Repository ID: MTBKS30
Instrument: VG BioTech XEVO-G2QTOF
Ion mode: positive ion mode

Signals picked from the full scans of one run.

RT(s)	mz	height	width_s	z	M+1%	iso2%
50	122.925	1.3e3	2	-	-	-
59	383.075	1.5e2	3	-	-	-
66	160.063	1.9e2	1	-	-	-
66	114.054	5.5e1	2	-	-	-
77	132.137	3.8e2	6	-	-	-
77	132.142	1.0e2	4	-	-	-
82	111.007	7.7e1	3	-	-	-
83	129.015	6.5e1	10	-	-	-
91	68.997	1.1e2	13	-	-	-
100	198.141	3.0e1	3	-	-	-
108	94.072	4.0e1	6	-	-	-
108	91.055	2.0e2	5	-	-	-
109	91.053	1.6e2	5	-	-	-
109	121.064	2.7e3	4	1	15	-
109	93.069	4.1e2	4	-	-	-
109	103.055	3.2e2	5	-	-	-
110	77.039	1.6e2	3	-	-	-
115	202.180	1.7e3	6	1	16	-
115	84.082	1.6e2	2	-	-	-
122	119.050	4.4e2	3	-	-	-
123	151.075	1.3e3	3	-	-	-
123	91.053	3.5e2	5	-	-	-
124	95.049	9.4e1	3	-	-	-
132	251.139	1.3e4	3	1	16	1
132	163.038	1.2e4	4	1	12	2
132	89.107	2.5e3	4	1	6	-
132	234.112	2.3e3	3	1	16	-
132	135.043	2.2e3	4	1	12	3
132	107.050	2.3e2	6	-	-	-
132	115.086	1.7e2	3	-	-	-
133	145.028	2.7e3	4	-	-	-
133	117.033	1.9e3	4	1	8	-
133	72.081	1.4e3	4	-	-	-
133	89.038	8.5e2	4	-	-	-
133	77.039	1.3e2	3	-	-	-
133	79.054	1.2e2	3	-	-	-
135	178.047	6.5e1	6	-	-	-
140	76.040	3.7e1	3	-	-	-
140	145.061	1.4e2	3	-	-	-
141	130.049	4.1e2	3	-	-	-
142	279.106	1.7e2	3	-	-	-
145	163.039	2.6e4	3	1	11	1
145	251.139	2.3e4	3	-	-	-
145	234.112	6.2e3	3	-	-	-
145	145.028	5.3e3	3	1	10	1
145	89.107	3.5e3	5	-	-	-
145	117.033	3.4e3	3	-	-	-
145	89.038	1.8e3	3	-	-	-
145	72.081	1.7e3	5	1	9	-
145	136.047	3.8e2	2	-	-	-
145	98.058	1.5e2	5	-	-	-
145	77.039	8.3e1	4	-	-	-
145	253.144	4.4e2	3	-	-	-
145	118.040	3.0e2	3	-	-	-
145	114.090	6.2e1	6	-	-	-
146	107.049	5.3e2	3	-	-	-
146	236.118	1.1e2	4	-	-	-
146	134.038	2.4e1	5	-	-	-
146	115.086	3.1e2	7	-	-	-
148	90.039	6.2e1	3	-	-	-
153	251.142	3.6e2	4	-	-	-
155	89.039	2.6e1	3	-	-	-
161	265.154	4.6e3	2	-	-	-
161	145.028	2.7e3	6	1	10	-
161	117.033	1.2e3	5	1	15	-
161	178.058	8.4e2	3	-	-	-
161	89.107	6.2e2	4	-	-	-
161	248.126	5.1e2	3	-	-	-
161	149.060	4.3e2	2	-	-	-
161	89.037	2.9e2	5	-	-	-
161	72.082	1.8e2	2	-	-	-
164	266.149	9.9e1	3	-	-	-
172	149.059	1.4e2	6	-	-	-
173	177.054	6.3e3	5	1	12	-
173	145.028	3.1e3	5	-	-	-
173	117.032	1.1e3	5	1	11	-
173	89.038	3.3e2	4	-	-	-
173	89.107	2.4e2	5	-	-	-
173	265.154	4.9e3	5	1	18	-
173	248.128	8.2e2	4	1	21	-
173	134.037	1.7e2	5	-	-	-
173	115.082	1.1e2	6	-	-	-
173	115.090	7.7e1	5	-	-	-
173	106.043	6.8e1	6	-	-	-
184	163.038	7.0e3	5	1	10	-
184	145.028	3.1e3	5	1	9	-
184	135.043	2.5e3	5	-	-	-
184	107.048	2.4e2	7	-	-	-
184	79.054	1.8e2	2	-	-	-
184	117.033	1.8e3	5	1	9	-
185	89.039	1.3e3	3	-	-	-
186	107.052	1.3e2	4	-	-	-
187	77.041	7.3e1	10	-	-	-
187	77.034	4.1e1	5	-	-	-
192	117.036	1.5e2	3	-	-	-
200	470.230	1.5e3	2	-	-	-
200	220.097	4.4e2	3	-	-	-
204	163.039	2.7e3	4	-	-	-
204	145.028	9.1e2	4	1	13	-
204	117.033	6.7e2	4	-	-	-
204	89.038	2.8e2	4	-	-	-
208	96.080	5.6e2	3	-	-	-
208	83.049	1.1e2	5	-	-	-
208	240.159	6.0e3	4	-	-	-
208	140.107	2.7e3	4	1	9	-
208	112.075	1.0e3	3	-	-	-
208	113.081	1.4e2	4	-	-	-
214	86.096	7.4e2	4	-	-	-
224	131.048	5.5e2	3	-	-	-
224	219.149	4.3e2	3	-	-	-
224	202.123	4.2e2	2	-	-	-
224	103.053	7.6e1	2	-	-	-
231	612.185	2.3e2	4	-	-	-
231	566.174	1.4e2	3	-	-	-
232	173.096	1.1e2	4	-	-	-
232	187.079	5.4e1	6	-	-	-
233	630.202	8.3e3	4	1	31	13
233	509.181	3.5e3	6	1	28	-
233	491.171	1.1e3	6	-	-	-
233	122.026	8.4e2	4	-	-	-
233	513.156	6.1e1	4	-	-	-
233	367.129	5.9e1	4	-	-	-
233	634.219	5.4e1	4	-	-	-
233	464.180	4.8e1	4	-	-	-
233	648.213	1.5e4	4	1	39	-
233	651.219	5.7e2	4	1	15	-
233	473.160	3.2e2	4	1	44	-
233	507.163	3.1e2	4	-	-	-
233	171.080	2.7e2	3	-	-	-
234	523.129	6.8e1	4	-	-	-
240	145.027	6.2e2	4	-	-	-
240	146.035	7.4e1	5	-	-	-
241	177.054	1.4e3	3	-	-	-
241	117.035	1.1e2	3	-	-	-
246	287.055	2.1e4	4	1	20	-
246	449.109	5.6e3	4	1	25	4
247	153.018	3.7e2	4	-	-	-
249	161.019	6.7e1	4	-	-	-
263	465.190	6.2e1	7	-	-	-
265	648.212	3.8e3	4	1	35	13
265	122.025	2.6e2	3	-	-	-
267	510.183	1.6e2	4	-	-	-
268	612.182	6.5e1	4	-	-	-
279	465.193	1.0e2	5	-	-	-
280	632.215	6.0e3	4	1	36	13
280	122.026	5.8e2	4	-	-	-
280	615.205	2.4e2	4	-	-	-
280	494.178	1.1e2	4	-	-	-
280	493.185	4.0e2	4	-	-	-
280	197.095	8.0e1	2	-	-	-
280	510.174	2.6e1	5	-	-	-
287	171.081	1.4e2	6	-	-	-
287	199.077	4.1e1	4	-	-	-
288	648.214	1.3e4	6	1	40	16
288	509.183	2.4e3	6	1	24	5
288	122.027	1.6e3	6	-	-	-
288	527.196	1.5e3	2	-	-	-
288	481.188	6.4e2	2	-	-	-
288	491.169	3.8e2	6	1	35	-
288	463.165	2.1e2	4	-	-	-
288	88.040	1.2e2	2	-	-	-
288	482.198	1.2e2	6	-	-	-
288	482.182	8.2e1	4	-	-	-
288	430.169	4.9e1	5	-	-	-
288	353.145	4.0e1	8	-	-	-
291	509.133	5.0e1	4	-	-	-
291	159.079	4.1e1	6	-	-	-
293	648.212	8.6e3	3	1	41	15
293	122.027	1.3e3	3	-	-	-
293	527.191	1.2e3	3	-	-	-
293	631.197	5.3e2	3	-	-	-
293	445.152	9.7e1	4	-	-	-
294	630.203	1.2e3	3	-	-	-
294	473.157	8.9e1	4	-	-	-
294	427.156	4.2e1	3	-	-	-
295	463.173	9.8e1	6	-	-	-
301	625.164	2.8e1	5	-	-	-
302	607.154	3.5e2	3	-	-	-
303	491.169	1.3e2	3	-	-	-
303	509.158	6.2e1	4	-	-	-
303	491.184	7.2e1	5	-	-	-
308	633.222	4.0e3	3	-	-	-
308	429.178	8.8e1	3	-	-	-
316	493.186	6.8e2	7	-	-	-
316	476.172	3.2e1	8	-	-	-
316	591.152	1.0e3	6	-	-	-
316	451.175	2.3e2	4	-	-	-
317	145.099	4.1e1	13	-	-	-
317	450.192	3.6e1	8	-	-	-
317	187.074	3.5e1	3	-	-	-
318	494.196	2.2e2	6	-	-	-
318	593.151	1.2e2	4	-	-	-
319	449.191	5.6e1	6	-	-	-
326	499.202	1.4e2	8	-	-	-
326	509.185	5.6e2	9	1	47	-
327	485.186	1.1e2	6	-	-	-
329	429.163	7.4e1	4	-	-	-
331	527.189	1.8e3	5	-	-	-
331	529.200	1.8e2	9	-	-	-
331	491.177	1.6e2	6	-	-	-
